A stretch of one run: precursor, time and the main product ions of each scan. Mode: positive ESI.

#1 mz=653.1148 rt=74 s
25-100%	174.0013	196.0240	214.0367
5-25%	178.0127	197.0273	216.0160	362.0760	404.0833	653.1163
0-5%	215.0404

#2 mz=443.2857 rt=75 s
25-100%	136.0512	168.0808	185.1089
5-25%	137.0553	153.0795	169.0840	186.1121	307.1905	321.2071
0-5%	308.1941

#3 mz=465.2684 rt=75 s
25-100%	465.2681
5-25%	329.1741	343.1900
0-5%	168.0816	330.1779	344.1942	462.3036	463.2560

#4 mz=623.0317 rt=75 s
25-100%	477.9852	540.0043	558.0159	623.0317
5-25%	393.9637	413.9705	415.9673	455.9825	475.9898	541.0067

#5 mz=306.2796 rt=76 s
25-100%	306.2792
5-25%	125.0815	142.1101	168.0812	224.1957
0-5%	83.0539	100.0828	126.0852	136.0510	225.1997

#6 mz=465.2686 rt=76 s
25-100%	465.2681
5-25%	329.1741	343.1903
0-5%	330.1779	344.1933	462.3058	463.2513

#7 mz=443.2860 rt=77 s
25-100%	136.0513	168.0808	185.1090
5-25%	137.0547	153.0800	169.0844	186.1120	307.1903	308.1938	321.2072

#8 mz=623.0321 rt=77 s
25-100%	477.9850	540.0043	558.0159	623.0319
5-25%	393.9642	413.9711	415.9674	455.9836	475.9901	541.0062

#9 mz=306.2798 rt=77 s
25-100%	306.2793
5-25%	125.0813	136.0509	142.1109	168.0806	224.1965
0-5%	83.0539	100.0835	185.1069	225.1981

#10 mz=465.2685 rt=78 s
25-100%	465.2680
5-25%	329.1742	343.1901
0-5%	330.1769	341.1751	344.1933	462.3058	463.2557

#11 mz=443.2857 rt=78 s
25-100%	136.0513	168.0809	185.1089	307.1904
5-25%	137.0547	153.0796	169.0842	186.1122	308.1927	321.2065

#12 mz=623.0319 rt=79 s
25-100%	477.9853	540.0045	623.0317
5-25%	331.9445	393.9636	413.9700	415.9669	455.9831	475.9893	558.0156

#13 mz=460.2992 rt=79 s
25-100%	460.2990
0-5%	136.0503	168.0804	185.1084	191.0143	307.1904	321.2065	329.1753	343.1884	430.2859

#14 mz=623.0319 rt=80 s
25-100%	477.9856	540.0041	558.0148	623.0317
5-25%	331.9441	393.9644	413.9715	415.9661	455.9828	475.9893

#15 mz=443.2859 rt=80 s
25-100%	136.0511	168.0808	185.1092	307.1906
5-25%	137.0550	153.0793	169.0843	321.2072	441.2687
0-5%	308.1900

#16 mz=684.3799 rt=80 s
25-100%	150.0687	248.1138	276.1102	403.2165
5-25%	99.0150	164.0858	249.1169	277.1143	404.2197	530.3207

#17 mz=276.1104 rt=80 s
25-100%	99.0149	150.0688
5-25%	91.0246	105.0403	107.0563	117.0444	151.0709	164.0856	206.1712	274.2563

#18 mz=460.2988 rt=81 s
25-100%	460.2992
0-5%	133.0779	136.0532	168.0816	185.1091	191.0130	276.1139	329.1757	428.2741	458.2433

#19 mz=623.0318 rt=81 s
25-100%	477.9857	540.0041	558.0151	623.0317
5-25%	331.9447	393.9643	413.9708	415.9682	455.9831	475.9902

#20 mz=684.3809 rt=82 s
25-100%	248.1138	276.1106	403.2166
5-25%	150.0688	164.0855	249.1168	277.1138	404.2197	530.3205	531.3231

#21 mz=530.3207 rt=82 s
25-100%	164.0854	248.1137	276.1108
5-25%	150.0683	224.1479	249.1170	277.1138	403.2165
0-5%	156.0798	165.0892

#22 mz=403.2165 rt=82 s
25-100%	164.0857	248.1137
5-25%	99.0152	121.0386	150.0681	165.0887	249.1164	276.1100
0-5%	115.9337	190.0680

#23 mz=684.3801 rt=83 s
25-100%	164.0855	248.1138	276.1105	403.2163
5-25%	156.0796	249.1174	277.1137	404.2199	530.3201	531.3224

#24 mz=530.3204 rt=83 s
25-100%	164.0856	248.1140	276.1105
5-25%	165.0885	249.1169	277.1140	403.2159
0-5%	121.0383	224.1481	404.2206

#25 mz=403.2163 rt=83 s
25-100%	164.0856	248.1139
5-25%	121.0381	165.0878	190.0655	249.1174	276.1124
0-5%	115.9331	150.0692	163.0779

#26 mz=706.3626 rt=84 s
25-100%	706.3624
5-25%	622.3401
0-5%	431.2390	500.2637	501.2734	607.1406	609.1437	623.3411	624.3415	667.1808

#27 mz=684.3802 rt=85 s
25-100%	164.0858	248.1139	276.1106	403.2164	530.3196
5-25%	156.0796	249.1172	277.1142	404.2196	531.3235

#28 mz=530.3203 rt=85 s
25-100%	164.0855	248.1138	276.1106
5-25%	165.0889	249.1172	277.1149	403.2159
0-5%	224.1484	404.2194	530.3184

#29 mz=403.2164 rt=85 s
25-100%	164.0856	248.1140
5-25%	165.0886	249.1179	276.1104
0-5%	121.0379	128.0820	149.0609	163.0786	190.0677

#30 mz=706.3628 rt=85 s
25-100%	706.3628
5-25%	622.3397	623.3412
0-5%	358.1490	431.2378	500.2604	501.2718	609.1381	624.3395	625.3428

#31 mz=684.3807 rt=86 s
25-100%	164.0857	248.1138	276.1105	403.2164	530.3198
5-25%	156.0799	249.1174	277.1137	404.2193	531.3237

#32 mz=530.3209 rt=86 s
25-100%	164.0856	248.1137	276.1104
5-25%	165.0888	249.1174	277.1143	403.2158
0-5%	121.0381	404.2186	530.3196

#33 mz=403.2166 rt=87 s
25-100%	164.0860	248.1145
5-25%	165.0893	276.1102
0-5%	121.0389	162.0709	163.0757	190.0676	249.1181

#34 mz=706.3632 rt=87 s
25-100%	706.3629
5-25%	622.3414
0-5%	277.1408	431.2409	486.2431	500.2665	623.3439	624.3413

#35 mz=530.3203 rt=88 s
25-100%	164.0854	248.1136	276.1101
5-25%	165.0888	249.1168	277.1133	403.2160
0-5%	156.0800	224.1474	404.2179

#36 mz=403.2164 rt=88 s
25-100%	164.0855	248.1135
5-25%	121.0385	165.0892	190.0678	249.1171
0-5%	115.9333	276.1106

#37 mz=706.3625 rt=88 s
25-100%	706.3622
5-25%	622.3387
0-5%	175.0097	273.0915	431.2400	500.2649	501.2638	623.3430	624.3420	644.0095

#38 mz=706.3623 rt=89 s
25-100%	706.3619
5-25%	622.3375
0-5%	298.0948	431.2396	432.2442	500.2625	623.3432	624.3423	644.0103

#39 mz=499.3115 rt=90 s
25-100%	499.3113
5-25%	345.2063	361.2028	497.2936
0-5%	343.1937	344.1983	346.2094	347.2179	362.2044	363.2177

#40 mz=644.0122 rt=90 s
25-100%	123.0907	159.0714	184.0231	201.0501	359.1111	383.0772	387.1061	401.0850	587.1749	588.1776

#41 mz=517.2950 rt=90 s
25-100%	517.2956
5-25%	514.3274	515.2903	515.3361
0-5%	123.0538	161.0788	309.1642	345.2116	376.2232	478.3113

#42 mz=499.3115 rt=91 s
25-100%	499.3112
5-25%	345.2063	361.2017
0-5%	343.1910	344.1971	346.2090	359.1866	362.2033	363.2184	497.2956

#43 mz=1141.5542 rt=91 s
25-100%	1113.5602	1141.5538
5-25%	765.3754	793.3721	794.3737	1044.5005	1114.5632	1115.5685
0-5%	349.1786	890.4230

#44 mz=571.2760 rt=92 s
25-100%	172.0916	321.1822	349.1794	418.2393
5-25%	70.0313	252.1201	322.1857	350.1831	446.2362	497.2162

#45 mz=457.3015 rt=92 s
25-100%	136.0513	168.0807	185.1089	321.2069
5-25%	153.0793	169.0846	186.1130	322.2105
0-5%	137.0551	289.1771

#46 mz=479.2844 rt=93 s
25-100%	479.2841
5-25%	136.0510	168.0808	185.1093	323.2226	339.2180	343.1901
0-5%	153.0798	169.0843	344.1930

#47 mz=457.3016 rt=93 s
25-100%	136.0512	168.0808	185.1090	321.2070
5-25%	137.0549	153.0796	169.0842	186.1122	322.2098
0-5%	289.1785

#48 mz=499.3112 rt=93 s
25-100%	499.3107
5-25%	345.2057	361.2017
0-5%	343.1919	344.1930	346.2110	359.1842	362.2043	363.2112	497.2941

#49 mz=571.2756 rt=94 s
25-100%	172.0912	321.1820	349.1785	418.2395
5-25%	70.0310	252.1199	317.1184	322.1854	446.2340	497.2131

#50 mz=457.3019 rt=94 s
25-100%	136.0513	168.0809	185.1090	321.2070
5-25%	153.0797	169.0843	186.1121	322.2103
0-5%	109.0735	137.0549

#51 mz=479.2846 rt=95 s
25-100%	479.2843
5-25%	168.0809	343.1902
0-5%	136.0513	153.0800	185.1091	323.2235	339.2192	344.1937	477.2699

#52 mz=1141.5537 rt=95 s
25-100%	1113.5591	1141.5519
5-25%	349.1779	765.3739	793.3708	1114.5605	1115.5657
0-5%	766.3774	794.3707	1044.4979

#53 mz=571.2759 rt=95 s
25-100%	321.1822	349.1787	418.2383
5-25%	172.0916	252.1210	322.1868	350.1828	383.1820	446.2346	497.2146

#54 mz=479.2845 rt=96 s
25-100%	479.2842
5-25%	343.1905
0-5%	136.0515	168.0810	185.1090	323.2220	339.2184	344.1932	476.7758	477.2700

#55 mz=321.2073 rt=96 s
25-100%	136.0512	168.0808
5-25%	137.0550	153.0794	169.0841	185.1087
0-5%	81.0379	95.0558	108.0533	109.0735

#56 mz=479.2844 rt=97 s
25-100%	479.2841
5-25%	343.1901	344.1934
0-5%	136.0513	168.0810	185.1091	341.1748	476.2747	476.7779	477.2700

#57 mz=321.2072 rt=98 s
25-100%	136.0512	168.0808
5-25%	108.0527	137.0546	153.0792	169.0843	185.1089
0-5%	81.0378	95.0557	150.0678

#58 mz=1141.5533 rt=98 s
25-100%	1113.5571	1141.5518
5-25%	765.3754	793.3707	1044.5013	1114.5615	1115.5667
0-5%	349.1785	794.3766	1016.5059

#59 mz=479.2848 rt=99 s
25-100%	479.2845
5-25%	343.1905	344.1932
0-5%	168.0812	185.1094	341.1748	345.1953	476.2750	476.7785	477.2697

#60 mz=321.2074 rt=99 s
25-100%	136.0511	168.0806
5-25%	108.0533	137.0551	153.0796	169.0838	185.1093
0-5%	95.0555	109.0736	321.2073

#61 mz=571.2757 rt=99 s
25-100%	321.1827	349.1793	418.2393
5-25%	70.0307	172.0908	224.1241	322.1853	350.1822	383.1819	497.2137

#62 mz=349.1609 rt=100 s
25-100%	119.0339	151.0094
5-25%	81.0387	86.9948	118.0258	135.9976	157.0816	179.0172	303.1535	331.1470

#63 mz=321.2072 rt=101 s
25-100%	136.0514	168.0809
5-25%	108.0527	137.0551	153.0801	169.0842	185.1087
0-5%	95.0564	109.0732	321.2062

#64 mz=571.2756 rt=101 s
25-100%	172.0913	321.1831	349.1787	418.2392
5-25%	70.0312	252.1197	322.1839	350.1820	446.2347	497.2159

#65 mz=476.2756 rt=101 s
25-100%	321.2075	343.1906
5-25%	136.0516	168.0810	185.1093	322.2109	341.1758	344.1934	408.2278	476.2754

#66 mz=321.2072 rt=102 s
25-100%	136.0511	168.0809
5-25%	108.0532	137.0554	153.0799	169.0838	185.1087
0-5%	81.0388	93.0387	95.0553

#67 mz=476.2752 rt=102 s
25-100%	321.2073	343.1902
5-25%	136.0517	168.0808	185.1087	322.2108	341.1749	344.1934	476.2764
0-5%	408.2304

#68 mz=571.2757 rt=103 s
25-100%	172.0918	321.1823	349.1780	418.2385	513.2993	571.2692
5-25%	322.1846	350.1817	383.1816	497.2174

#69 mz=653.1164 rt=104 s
25-100%	174.0016	196.0242	214.0365	216.0155
5-25%	175.0038	197.0280	362.0739	404.0867	440.0651	653.1155

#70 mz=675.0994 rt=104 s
25-100%	424.0900	639.1212	640.1226	641.1188
5-25%	425.0930	426.0869	482.0790	484.0773	642.1204	675.0992

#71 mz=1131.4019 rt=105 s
25-100%	639.1210	675.0989	676.1000	677.0947
5-25%	479.2865	640.1234	641.1188	642.1220	678.0970	679.0940

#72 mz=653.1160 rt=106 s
25-100%	174.0012	196.0241	214.0358	216.0156	404.0866
5-25%	127.9910	197.0266	362.0745	440.0652	653.1158

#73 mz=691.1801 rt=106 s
25-100%	198.0401	211.0362	215.0679	239.0335	453.1238
5-25%	86.0652	193.0248	200.0203	435.1094	691.1799

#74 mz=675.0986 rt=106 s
25-100%	424.0899	426.0884	639.1216	640.1250	641.1202	675.0972
5-25%	425.0934	482.0788	484.0740	642.1230

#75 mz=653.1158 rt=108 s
25-100%	174.0011	196.0243	214.0365	216.0159	404.0873
5-25%	175.0042	197.0271	362.0746	440.0634	653.1154

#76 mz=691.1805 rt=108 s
25-100%	198.0400	200.0198	211.0366	215.0679	239.0335	453.1242
5-25%	86.0653	193.0247	435.1101	691.1786

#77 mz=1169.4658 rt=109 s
25-100%	677.1854	713.1622	714.1649	715.1600
5-25%	479.2844	480.2885	678.1874	679.1838	716.1626	717.1600

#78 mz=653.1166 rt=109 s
25-100%	174.0015	196.0240	214.0362	216.0159	404.0852
5-25%	127.9915	362.0733	440.0650	442.0623	653.1157

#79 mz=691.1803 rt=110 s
25-100%	198.0401	200.0197	211.0364	215.0679	239.0331
5-25%	86.0653	193.0248	435.1100	453.1242	691.1791

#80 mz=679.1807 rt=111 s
25-100%	121.0749	157.0558	184.0231	201.0512	357.0956	383.0774	401.0879	585.1597	621.1358	623.1345

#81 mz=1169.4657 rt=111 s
25-100%	677.1855	713.1628	714.1654	715.1606
5-25%	479.2848	480.2885	678.1879	679.1843	716.1633	717.1580

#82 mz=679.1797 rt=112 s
25-100%	121.0749	157.0557	184.0230	201.0511	357.0955	383.0774	401.0884	585.1600	621.1366	623.1342

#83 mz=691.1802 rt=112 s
25-100%	198.0402	200.0199	211.0365	215.0682	239.0335	453.1252
5-25%	193.0246	199.0419	435.1105	691.1807

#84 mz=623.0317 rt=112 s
25-100%	477.9853	540.0039	558.0147	623.0317
5-25%	393.9639	413.9706	415.9674	455.9828	475.9904	541.0073

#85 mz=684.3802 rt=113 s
25-100%	99.0147	164.0857	184.0230	201.0512	290.1267	623.1346
5-25%	121.0750	401.0887	403.2160	530.3195

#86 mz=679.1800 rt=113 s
25-100%	121.0749	157.0554	184.0233	201.0511	357.0951	383.0775	401.0884	585.1594	621.1368	623.1339

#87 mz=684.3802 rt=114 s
25-100%	99.0148	164.0855	184.0233	201.0513	290.1268	623.1345
5-25%	121.0751	291.1302	403.2163	530.3197

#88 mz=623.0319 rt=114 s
25-100%	477.9855	540.0045	558.0153	623.0312
5-25%	393.9635	413.9712	415.9659	455.9839	475.9898	541.0073

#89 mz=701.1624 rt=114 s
25-100%	607.1407	665.1845	666.1877	667.1824	701.1618
5-25%	164.0856	290.1272	563.1506	608.1448	609.1407

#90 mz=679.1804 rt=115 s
25-100%	121.0750	157.0559	184.0234	201.0512	357.0954	383.0774	401.0886	585.1592	621.1364	623.1337

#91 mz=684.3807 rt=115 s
25-100%	99.0148	164.0855	201.0512	290.1266
5-25%	121.0749	184.0234	291.1299	403.2169	530.3198	623.1343

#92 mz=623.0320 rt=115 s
25-100%	477.9861	540.0043	558.0157	623.0315
5-25%	393.9639	413.9721	415.9663	455.9828	475.9893	541.0069

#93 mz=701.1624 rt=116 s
25-100%	607.1417	665.1855	666.1885	667.1834	701.1627
5-25%	164.0854	290.1267	563.1497	608.1436	609.1420

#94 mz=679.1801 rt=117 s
25-100%	121.0747	157.0555	184.0232	201.0513	357.0952	383.0766	401.0889	585.1597	621.1373	623.1345

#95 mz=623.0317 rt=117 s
25-100%	477.9854	540.0043	558.0150	623.0321
5-25%	393.9635	413.9707	415.9672	455.9825	475.9903	541.0071

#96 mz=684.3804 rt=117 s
25-100%	99.0147	164.0858	201.0514	290.1271	530.3201	623.1337
5-25%	121.0752	184.0233	291.1302	403.2165

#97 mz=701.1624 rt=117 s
25-100%	607.1425	665.1859	666.1878	667.1838	701.1625
5-25%	164.0860	563.1524	608.1443	609.1397	668.1864

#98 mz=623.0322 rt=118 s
25-100%	477.9855	540.0043	558.0161	623.0314
5-25%	331.9439	393.9636	413.9708	415.9669	455.9824	475.9906

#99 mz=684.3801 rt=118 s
25-100%	99.0148	164.0856	201.0510	290.1268	530.3196
5-25%	121.0749	184.0231	291.1301	403.2161	623.1342

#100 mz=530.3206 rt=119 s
25-100%	99.0149	164.0857	290.1270
5-25%	100.0832	165.0893	224.1482	277.1783	291.1308	305.1724	403.2179

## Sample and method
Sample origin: Moorena bouillonii
Mass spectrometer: impact HD
Study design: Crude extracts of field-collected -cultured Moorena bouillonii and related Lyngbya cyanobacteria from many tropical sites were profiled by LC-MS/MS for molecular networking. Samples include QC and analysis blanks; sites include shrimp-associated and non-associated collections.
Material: cyanobacterial biomass
Setting: Guam
Shrimp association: shrimp
Extract: dichloromethane-methanol (2:1)
Latitude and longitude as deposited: 13.44 N, 144.64 E
Dataset: Moorena bouillonii extracts
